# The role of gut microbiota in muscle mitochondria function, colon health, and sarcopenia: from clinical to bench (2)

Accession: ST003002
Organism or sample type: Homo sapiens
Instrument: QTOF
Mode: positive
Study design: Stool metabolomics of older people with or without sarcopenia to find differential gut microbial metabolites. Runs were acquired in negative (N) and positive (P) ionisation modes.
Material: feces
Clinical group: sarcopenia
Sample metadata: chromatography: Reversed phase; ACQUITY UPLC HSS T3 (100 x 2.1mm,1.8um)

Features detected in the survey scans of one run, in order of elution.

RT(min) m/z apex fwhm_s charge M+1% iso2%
3.05 310.165 7.2e2 3 - - -
3.05 407.188 5.1e2 2 - - -
3.05 322.176 4.5e2 2 - - -
3.05 146.117 4.4e2 11 - - -
3.05 283.115 4.1e2 7 - - -
3.05 269.099 3.3e2 9 - - -
3.06 402.233 8.2e2 2 - - -
3.06 135.044 5.9e2 3 - - -
3.06 297.130 3.5e2 13 - - -
3.06 143.072 3.2e2 3 - - -
3.07 277.003 1.3e3 3 - - -
3.07 229.097 1.1e3 3 - - -
3.07 181.049 9.6e2 3 - - -
3.07 221.012 6.6e2 3 - - -
3.07 281.033 5.7e2 3 - - -
3.07 339.166 4.0e2 2 - - -
3.08 409.183 9.5e2 2 - - -
3.08 247.165 7.1e2 5 - - -
3.08 214.086 7.0e2 3 - - -
3.09 127.006 9.2e2 3 - - -
3.10 95.049 8.1e2 54 - - -
3.10 120.080 6.0e2 3 - - -
3.11 109.064 6.8e2 15 - - -
3.11 251.023 5.4e2 2 - - -
3.11 169.122 5.3e2 25 - - -
3.11 230.130 4.2e2 3 - - -
3.11 77.039 4.0e2 38 - - -
3.11 281.099 3.1e2 4 - - -
3.11 241.106 2.8e2 5 - - -
3.11 199.096 2.8e2 5 - - -
3.12 330.238 8.2e2 5 - - -
3.12 171.101 7.0e2 20 - - -
3.12 177.050 5.2e2 2 - - -
3.12 137.097 5.1e2 23 - - -
3.12 232.029 3.9e2 2 - - -
3.12 155.070 3.5e2 9 - - -
3.13 107.049 5.9e2 26 - - -
3.13 231.054 5.6e2 2 - - -
3.13 191.107 5.0e2 20 - - -
3.13 360.191 4.3e2 2 - - -
